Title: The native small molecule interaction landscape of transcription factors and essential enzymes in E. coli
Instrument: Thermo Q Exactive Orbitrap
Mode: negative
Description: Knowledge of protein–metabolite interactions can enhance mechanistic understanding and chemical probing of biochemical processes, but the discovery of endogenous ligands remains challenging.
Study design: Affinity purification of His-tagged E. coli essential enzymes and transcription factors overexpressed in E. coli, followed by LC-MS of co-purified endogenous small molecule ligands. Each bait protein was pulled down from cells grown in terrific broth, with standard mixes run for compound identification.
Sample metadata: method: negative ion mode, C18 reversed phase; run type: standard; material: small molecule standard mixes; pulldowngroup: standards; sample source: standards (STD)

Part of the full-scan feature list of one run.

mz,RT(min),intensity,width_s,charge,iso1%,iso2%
273.224,5.87,4.6e4,11,-,-,-
323.259,5.87,3.2e4,9,-,-,-
375.166,5.87,2.6e4,25,-,-,-
234.911,5.87,2.4e4,20,-,-,-
327.190,5.87,2.3e4,22,-,-,-
387.275,5.89,8.8e4,62,-,-,-
789.213,5.89,2.9e4,7,-,-,-
539.823,5.89,2.4e4,9,-,-,-
399.239,5.89,2.3e4,8,-,-,-
265.217,5.89,2.1e4,11,-,-,-
590.840,5.89,2.1e4,16,-,-,-
486.882,5.90,1.2e5,115,-,-,-
423.348,5.90,5.9e4,18,-,-,-
492.831,5.90,4.1e4,112,-,-,-
356.087,5.90,3.7e4,20,-,-,-
362.873,5.90,3.4e4,96,-,-,-
412.854,5.90,3.0e4,87,-,-,-
358.922,5.90,2.3e4,20,-,-,-
453.287,5.90,2.3e4,5,-,-,-
173.044,5.90,2.2e4,17,-,-,-
704.765,5.90,2.2e4,10,-,-,-
439.118,5.90,2.2e4,5,-,-,-
239.201,5.92,8.7e4,15,-,-,-
191.945,5.92,6.8e4,136,-,-,-
522.828,5.92,2.6e4,9,-,-,-
682.783,5.92,2.5e4,15,-,-,-
240.950,5.92,2.4e4,12,-,-,-
417.250,5.92,2.2e4,9,-,-,-
672.789,5.94,2.8e4,17,-,-,-
412.894,5.94,2.7e4,27,-,-,-
367.321,5.96,8.4e4,13,-,-,-
423.275,5.96,5.7e4,10,-,-,-
341.181,5.99,6.6e4,9,-,-,-
347.130,5.99,4.3e4,8,-,-,-
555.105,5.99,4.0e4,7,-,-,-
493.134,5.99,4.0e4,7,-,-,-
515.148,5.99,3.2e4,26,-,-,-
452.893,5.99,2.6e4,38,-,-,-
460.861,5.99,2.5e4,16,-,-,-
440.383,5.99,2.5e4,7,-,-,-
415.197,5.99,2.5e4,5,-,-,-
493.266,5.99,2.2e4,26,-,-,-
443.301,6.01,4.4e4,39,-,-,-
493.389,6.01,4.0e4,25,-,-,-
323.187,6.01,3.6e4,48,-,-,-
361.151,6.01,2.6e4,11,-,-,-
473.238,6.01,2.3e4,7,-,-,-
356.923,6.04,6.4e4,122,-,-,-
558.846,6.04,4.4e4,91,-,-,-
327.290,6.04,4.0e4,35,-,-,-
468.871,6.04,3.4e4,105,-,-,-
511.400,6.04,3.1e4,39,-,-,-
349.187,6.04,2.3e4,22,-,-,-
258.906,6.04,2.1e4,14,-,-,-
379.321,6.06,5.9e4,10,-,-,-
306.929,6.06,4.3e4,124,-,-,-
277.217,6.06,3.5e4,12,-,-,-
283.119,6.06,2.7e4,10,-,-,-
174.894,6.06,2.6e4,7,-,-,-
329.233,6.06,2.2e4,8,-,-,-
449.363,6.08,3.2e4,5,-,-,-
523.400,6.08,2.3e4,7,-,-,-
487.883,6.08,2.1e4,8,-,-,-
383.353,6.09,7.9e4,14,-,-,-
371.280,6.09,2.6e4,25,-,-,-
278.907,6.11,8.9e4,108,-,-,-
437.363,6.11,8.4e4,23,1,36,-
449.326,6.11,5.3e4,20,-,-,-
414.889,6.11,5.1e4,72,-,-,-
280.905,6.11,4.9e4,129,-,-,-
510.825,6.11,3.9e4,107,-,-,-
451.342,6.11,3.2e4,42,-,-,-
529.335,6.11,3.0e4,23,-,-,-
173.081,6.11,2.4e4,11,-,-,-
301.217,6.13,1.3e5,8,1,22,-
343.212,6.13,2.7e4,34,-,-,-
327.190,6.13,2.4e4,5,-,-,-
720.747,6.13,2.3e4,6,-,-,-
504.873,6.15,8.7e4,101,-,-,-
481.389,6.15,5.9e4,56,-,-,-
509.384,6.15,4.2e4,22,-,-,-
344.907,6.15,3.7e4,112,-,-,-
349.275,6.15,3.7e4,5,-,-,-
358.882,6.15,3.5e4,81,-,-,-
522.846,6.15,3.3e4,38,-,-,-
425.291,6.15,3.2e4,14,-,-,-
441.892,6.15,3.1e4,18,-,-,-
434.838,6.15,2.9e4,27,-,-,-
401.218,6.15,2.8e4,9,-,-,-
471.332,6.15,2.5e4,8,-,-,-
290.075,6.15,2.4e4,7,-,-,-
357.228,6.15,2.4e4,20,-,-,-
353.200,6.15,2.1e4,6,-,-,-
166.923,6.16,1.3e5,146,-,-,-
383.175,6.16,5.5e4,12,-,-,-
311.150,6.16,3.1e4,10,-,-,-
343.285,6.18,3.5e4,20,-,-,-
358.922,6.18,2.2e4,5,-,-,-
444.866,6.22,1.3e5,96,-,-,-
353.935,6.22,3.5e4,114,-,-,-
276.948,6.23,3.8e4,50,-,-,-
469.353,6.23,3.4e4,77,-,-,-
563.306,6.23,3.4e4,23,-,-,-
533.258,6.23,2.9e4,17,-,-,-
454.398,6.23,2.6e4,7,-,-,-
397.368,6.25,9.9e4,12,-,-,-
429.133,6.25,4.8e4,7,-,-,-
317.124,6.25,3.6e4,41,-,-,-
541.410,6.25,2.5e4,11,-,-,-
391.262,6.27,1.2e5,4,-,-,-
588.841,6.27,1.1e5,78,-,-,-
507.149,6.27,1.0e5,7,-,-,-
361.146,6.27,9.9e4,6,-,-,-
299.176,6.27,6.4e4,7,-,-,-
569.120,6.27,6.1e4,6,-,-,-
377.192,6.27,4.5e4,7,-,-,-
637.108,6.27,3.5e4,5,-,-,-
201.076,6.27,3.4e4,22,-,-,-
560.817,6.27,3.3e4,61,-,-,-
337.205,6.27,3.2e4,5,-,-,-
343.249,6.27,2.9e4,8,-,-,-
457.317,6.28,9.3e4,13,-,-,-
455.410,6.28,3.9e4,11,-,-,-
423.185,6.28,3.7e4,5,-,-,-
488.879,6.28,3.6e4,110,-,-,-
453.395,6.30,8.2e4,14,-,-,-
433.332,6.30,7.8e4,5,-,-,-
519.353,6.30,7.2e4,4,-,-,-
366.950,6.30,2.7e4,12,-,-,-
359.207,6.32,2.9e4,6,-,-,-
572.863,6.34,5.1e4,51,-,-,-
328.890,6.35,2.6e4,8,-,-,-
458.881,6.37,1.2e5,86,-,-,-
324.939,6.37,8.8e4,142,-,-,-
512.853,6.37,8.4e4,77,-,-,-
638.834,6.37,7.4e4,65,-,-,-
554.869,6.37,6.5e4,92,-,-,-
525.415,6.37,4.9e4,35,-,-,-
642.812,6.37,4.7e4,43,-,-,-
420.921,6.37,4.4e4,60,-,-,-
243.946,6.37,4.2e4,87,-,-,-
412.893,6.37,3.9e4,24,-,-,-
294.953,6.37,3.5e4,7,-,-,-
504.887,6.37,3.5e4,7,-,-,-
292.926,6.37,3.3e4,52,-,-,-
434.838,6.37,3.1e4,10,-,-,-
361.187,6.37,2.9e4,12,-,-,-
487.254,6.37,2.9e4,16,-,-,-
578.812,6.37,2.8e4,17,-,-,-
356.087,6.37,2.8e4,8,-,-,-
415.197,6.37,2.5e4,19,-,-,-
465.394,6.39,6.2e4,20,-,-,-
490.873,6.39,3.9e4,80,-,-,-
620.813,6.39,3.5e4,10,-,-,-
471.332,6.39,3.3e4,9,-,-,-
215.165,6.39,3.1e4,11,-,-,-
285.270,6.39,3.1e4,11,-,-,-
408.295,6.39,3.0e4,5,-,-,-
234.911,6.39,2.7e4,20,-,-,-
256.200,6.39,2.6e4,11,-,-,-
456.236,6.40,5.2e4,59,-,-,-
471.240,6.40,4.6e4,44,-,-,-
594.858,6.40,3.8e4,22,-,-,-
473.238,6.40,3.1e4,14,-,-,-
503.286,6.40,2.9e4,11,-,-,-
417.249,6.40,2.7e4,12,-,-,-
316.948,6.42,2.9e4,7,-,-,-
547.311,6.42,2.8e4,13,-,-,-
510.424,6.44,6.0e4,17,-,-,-
327.190,6.44,3.2e4,12,-,-,-
321.174,6.44,3.1e4,24,-,-,-
498.848,6.44,3.1e4,16,-,-,-
358.922,6.44,2.8e4,10,-,-,-
531.316,6.44,2.4e4,10,-,-,-
387.166,6.44,2.2e4,8,-,-,-
360.913,6.46,6.8e4,51,-,-,-
485.348,6.46,5.3e4,11,-,-,-
428.888,6.46,5.2e4,98,-,-,-
510.891,6.46,4.7e4,23,-,-,-
556.866,6.46,3.9e4,33,-,-,-
309.174,6.46,3.3e4,104,-,-,-
580.841,6.46,3.2e4,21,-,-,-
373.223,6.46,2.8e4,13,-,-,-
285.171,6.46,2.7e4,19,-,-,-
535.436,6.47,3.8e4,12,-,-,-
284.931,6.47,3.7e4,26,-,-,-
496.874,6.47,3.1e4,32,-,-,-
409.368,6.49,1.0e5,16,-,-,-
303.233,6.49,3.9e4,6,-,-,-
269.139,6.49,3.8e4,52,-,-,-
428.235,6.51,1.0e5,98,-,-,-
454.273,6.51,6.7e4,56,-,-,-
270.926,6.51,4.3e4,139,-,-,-
409.289,6.51,4.2e4,13,-,-,-
287.055,6.51,3.7e4,24,-,-,-
397.223,6.51,3.3e4,7,-,-,-
567.157,6.52,8.6e4,7,-,-,-
355.157,6.52,7.8e4,11,-,-,-
242.103,6.52,4.6e4,54,-,-,-
481.247,6.52,4.3e4,11,-,-,-
